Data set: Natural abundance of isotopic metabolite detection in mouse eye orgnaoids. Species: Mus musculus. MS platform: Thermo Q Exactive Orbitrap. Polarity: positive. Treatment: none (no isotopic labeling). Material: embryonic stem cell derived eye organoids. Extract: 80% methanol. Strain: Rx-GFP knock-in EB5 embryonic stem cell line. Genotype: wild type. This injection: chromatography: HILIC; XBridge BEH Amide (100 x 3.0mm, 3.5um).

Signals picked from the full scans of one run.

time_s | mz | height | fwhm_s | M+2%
842 | 286.9778 | 7.7e4 | 13 | -
844 | 568.9917 | 2.0e5 | 44 | -
844 | 732.9944 | 1.4e5 | 19 | -
844 | 543.9810 | 1.3e5 | 15 | -
845 | 64.0141 | 6.1e5 | 10 | -
845 | 598.9885 | 2.4e5 | 153 | -
845 | 351.0188 | 2.3e5 | 18 | -
849 | 739.9794 | 1.5e5 | 26 | -
849 | 104.9991 | 1.4e5 | 8 | -
850 | 786.9517 | 3.2e5 | 13 | -
850 | 187.0077 | 2.8e5 | 27 | -
850 | 714.9520 | 2.1e5 | 52 | -
850 | 105.0044 | 1.9e5 | 13 | -
850 | 433.0348 | 1.8e5 | 15 | -
850 | 868.9541 | 1.5e5 | 16 | -
850 | 146.0140 | 1.4e5 | 6 | -
850 | 751.9590 | 1.3e5 | 8 | -
850 | 187.0230 | 1.2e5 | 18 | -
850 | 382.9486 | 1.1e5 | 10 | -
850 | 177.0691 | 1.1e5 | 21 | -
852 | 128.9482 | 2.1e5 | 48 | -
852 | 591.9494 | 1.9e5 | 24 | -
852 | 532.9601 | 1.3e5 | 21 | -
852 | 292.9420 | 1.1e5 | 31 | -
852 | 720.0509 | 8.9e4 | 18 | -
855 | 622.9490 | 5.1e5 | 31 | -
855 | 112.8956 | 3.6e5 | 13 | -
855 | 704.9507 | 3.2e5 | 13 | -
855 | 644.9308 | 3.2e5 | 13 | -
855 | 376.9668 | 2.4e5 | 84 | -
855 | 509.9473 | 2.2e5 | 10 | -
855 | 187.0097 | 1.8e5 | 26 | -
855 | 128.9583 | 1.8e5 | 18 | -
855 | 578.9594 | 1.8e5 | 13 | -
855 | 638.0509 | 1.6e5 | 21 | -
855 | 314.9822 | 1.4e5 | 34 | -
855 | 162.9506 | 1.1e5 | 6 | -
855 | 450.9766 | 9.1e4 | 23 | -
857 | 540.9473 | 6.8e5 | 13 | -
857 | 458.9445 | 5.5e5 | 13 | -
857 | 474.0454 | 4.2e5 | 13 | -
857 | 518.9654 | 3.9e5 | 19 | -
857 | 496.9576 | 3.5e5 | 11 | -
857 | 726.9328 | 3.0e5 | 11 | -
857 | 414.9541 | 2.9e5 | 13 | -
857 | 480.9259 | 2.9e5 | 11 | -
857 | 562.9285 | 2.7e5 | 13 | -
857 | 460.9237 | 1.3e5 | 8 | -
857 | 82.9449 | 1.1e5 | 38 | -
858 | 398.9232 | 4.4e5 | 11 | -
858 | 128.9484 | 2.9e5 | 10 | -
858 | 556.0481 | 2.4e5 | 19 | -
858 | 256.9984 | 2.0e5 | 27 | -
858 | 218.9430 | 1.2e5 | 21 | -
860 | 294.9383 | 7.1e5 | 10 | -
860 | 316.9202 | 6.9e5 | 10 | -
860 | 411.0092 | 5.0e5 | 13 | -
860 | 104.9962 | 4.9e5 | 10 | -
860 | 122.0712 | 3.8e5 | 11 | -
860 | 266.9227 | 3.1e5 | 10 | -
860 | 378.9207 | 2.7e5 | 8 | -
860 | 493.0120 | 2.7e5 | 13 | -
860 | 147.9979 | 2.2e5 | 36 | -
860 | 498.0065 | 1.9e5 | 8 | -
860 | 164.9298 | 1.9e5 | 16 | -
860 | 272.9568 | 1.7e5 | 13 | -
860 | 165.1044 | 1.7e5 | 18 | -
860 | 219.0629 | 1.6e5 | 11 | -
860 | 520.9445 | 1.6e5 | 6 | -
860 | 226.9302 | 1.6e5 | 15 | -
860 | 169.9799 | 1.5e5 | 134 | -
860 | 142.9480 | 1.4e5 | 44 | -
860 | 156.9846 | 1.4e5 | 19 | -
860 | 432.0345 | 1.4e5 | 8 | -
860 | 146.9253 | 1.3e5 | 34 | -
860 | 114.0913 | 1.1e5 | 130 | -
860 | 164.0291 | 8.5e4 | 15 | -
862 | 78.9556 | 5.2e5 | 43 | -
862 | 296.9175 | 3.0e5 | 18 | -
862 | 104.0083 | 2.9e5 | 29 | -
862 | 318.8994 | 2.0e5 | 16 | -
862 | 350.0320 | 2.0e5 | 20 | -
862 | 274.9099 | 1.7e5 | 15 | -
862 | 212.9356 | 1.0e5 | 11 | -
862 | 75.0635 | 8.6e4 | 31 | -
862 | 87.0738 | 7.8e4 | 28 | -
863 | 207.1587 | 2.2e5 | 11 | -
865 | 178.0586 | 3.0e5 | 15 | -
865 | 374.0360 | 1.4e5 | 43 | -
865 | 284.0321 | 1.4e5 | 10 | -
865 | 352.9675 | 8.7e4 | 18 | -
867 | 268.0294 | 4.9e5 | 33 | -
867 | 352.0541 | 1.9e5 | 48 | -
867 | 547.9712 | 1.8e5 | 13 | -
867 | 132.0965 | 1.8e5 | 38 | -
867 | 523.9703 | 1.5e5 | 16 | -
867 | 286.9960 | 1.4e5 | 23 | -
867 | 250.8913 | 1.3e5 | 31 | -
867 | 569.9521 | 1.3e5 | 11 | -
867 | 204.2200 | 8.5e4 | 64 | -
868 | 112.8956 | 3.1e5 | 8 | -
868 | 124.0756 | 9.7e4 | 13 | -
868 | 227.1386 | 9.5e4 | 203 | -
868 | 175.1165 | 9.1e4 | 114 | -
868 | 211.1543 | 8.3e4 | 25 | -
868 | 270.9649 | 8.0e4 | 18 | -
868 | 116.0744 | 7.6e4 | 31 | -
868 | 134.0995 | 6.1e4 | 16 | -
868 | 181.1429 | 5.8e4 | 18 | -
870 | 229.0401 | 1.8e5 | 34 | -
870 | 160.1254 | 1.5e5 | 100 | -
870 | 222.0049 | 1.1e5 | 81 | -
870 | 115.0502 | 8.8e4 | 34 | -
870 | 114.0698 | 8.5e4 | 28 | -
870 | 201.1522 | 7.5e4 | 12 | -
870 | 221.1773 | 6.8e4 | 18 | -
871 | 77.0677 | 2.0e5 | 31 | -
871 | 184.9196 | 1.6e5 | 31 | -
871 | 370.0480 | 1.6e5 | 49 | -
871 | 168.9634 | 1.3e5 | 33 | -
871 | 502.0014 | 1.3e5 | 13 | -
871 | 506.9584 | 1.1e5 | 10 | -
871 | 334.0007 | 9.8e4 | 18 | -
871 | 149.0820 | 8.5e4 | 165 | -
871 | 105.0698 | 7.5e4 | 21 | -
873 | 207.0581 | 6.6e5 | 48 | -
873 | 244.0108 | 2.8e5 | 53 | -
873 | 184.0806 | 1.8e5 | 38 | -
873 | 227.1852 | 7.5e4 | 21 | -
873 | 111.0552 | 6.9e4 | 16 | -
873 | 452.0507 | 6.9e4 | 18 | -
875 | 148.0966 | 8.7e4 | 18 | -
880 | 389.1204 | 1.4e5 | 48 | -
880 | 185.1376 | 9.5e4 | 31 | -
880 | 123.0596 | 8.4e4 | 18 | -
880 | 118.0904 | 7.7e4 | 21 | -
881 | 110.0712 | 1.1e5 | 78 | -
881 | 100.0861 | 8.6e4 | 30 | -
881 | 114.0629 | 8.6e4 | 7 | -
881 | 116.0672 | 7.8e4 | 13 | -
881 | 206.1308 | 7.7e4 | 50 | -
881 | 224.0273 | 6.4e4 | 26 | -
881 | 153.1384 | 6.0e4 | 18 | -
883 | 146.9817 | 1.1e5 | 53 | -
883 | 101.0701 | 1.1e5 | 64 | -
883 | 204.9929 | 8.2e4 | 25 | -
883 | 248.2053 | 7.4e4 | 48 | -
883 | 145.1067 | 7.0e4 | 8 | -
883 | 140.0017 | 5.6e4 | 12 | -
885 | 367.1384 | 2.6e5 | 45 | -
886 | 151.0974 | 3.4e5 | 190 | -
886 | 104.1069 | 3.0e5 | 96 | -
886 | 114.0702 | 9.6e4 | 40 | -
886 | 206.0647 | 9.6e4 | 20 | -
886 | 118.0905 | 9.2e4 | 30 | -
886 | 156.1488 | 6.5e4 | 23 | -
886 | 105.0739 | 6.2e4 | 13 | -
888 | 188.1755 | 3.3e5 | 76 | -
888 | 330.0723 | 3.3e5 | 106 | -
888 | 186.0771 | 2.7e5 | 58 | -
888 | 184.0817 | 2.4e5 | 51 | -
888 | 185.0704 | 1.2e5 | 63 | -
888 | 190.1823 | 1.0e5 | 56 | -
888 | 123.0598 | 9.9e4 | 28 | -
888 | 171.0867 | 8.5e4 | 20 | -
888 | 116.0748 | 8.4e4 | 31 | -
888 | 181.0969 | 7.1e4 | 36 | -
888 | 130.1419 | 7.0e4 | 36 | -
888 | 275.0711 | 6.5e4 | 8 | -
888 | 173.0781 | 5.6e4 | 8 | -
890 | 171.1226 | 7.7e4 | 26 | -
890 | 98.0600 | 5.3e4 | 13 | -
891 | 132.0968 | 1.9e5 | 28 | -
891 | 129.1206 | 6.5e4 | 15 | -
891 | 124.9996 | 6.4e4 | 17 | -
896 | 375.2229 | 2.7e5 | 20 | -
896 | 483.9911 | 1.5e5 | 18 | -
896 | 383.2950 | 7.1e4 | 20 | -
896 | 184.1530 | 6.1e4 | 15 | -
896 | 105.0739 | 6.1e4 | 8 | -
898 | 505.9582 | 1.2e5 | 20 | -
898 | 167.0812 | 1.1e5 | 154 | -
898 | 258.6621 | 7.9e4 | 8 | -
898 | 116.0672 | 7.5e4 | 26 | -
898 | 527.9404 | 7.2e4 | 7 | -
900 | 182.1645 | 7.8e4 | 20 | -
900 | 160.1527 | 6.4e4 | 15 | -
900 | 174.1124 | 6.1e4 | 10 | -
901 | 262.0503 | 4.6e5 | 53 | -
901 | 165.1048 | 2.1e5 | 49 | -
901 | 266.0635 | 2.0e5 | 94 | -
901 | 284.0322 | 1.5e5 | 38 | -
901 | 157.0800 | 1.0e5 | 84 | -
901 | 225.1698 | 9.1e4 | 59 | -
901 | 130.0498 | 8.1e4 | 63 | -
901 | 159.1495 | 7.4e4 | 35 | -
901 | 198.1224 | 6.3e4 | 13 | -
903 | 118.0827 | 7.3e4 | 21 | -
903 | 181.1333 | 7.0e4 | 21 | -
903 | 186.1775 | 6.9e4 | 12 | -
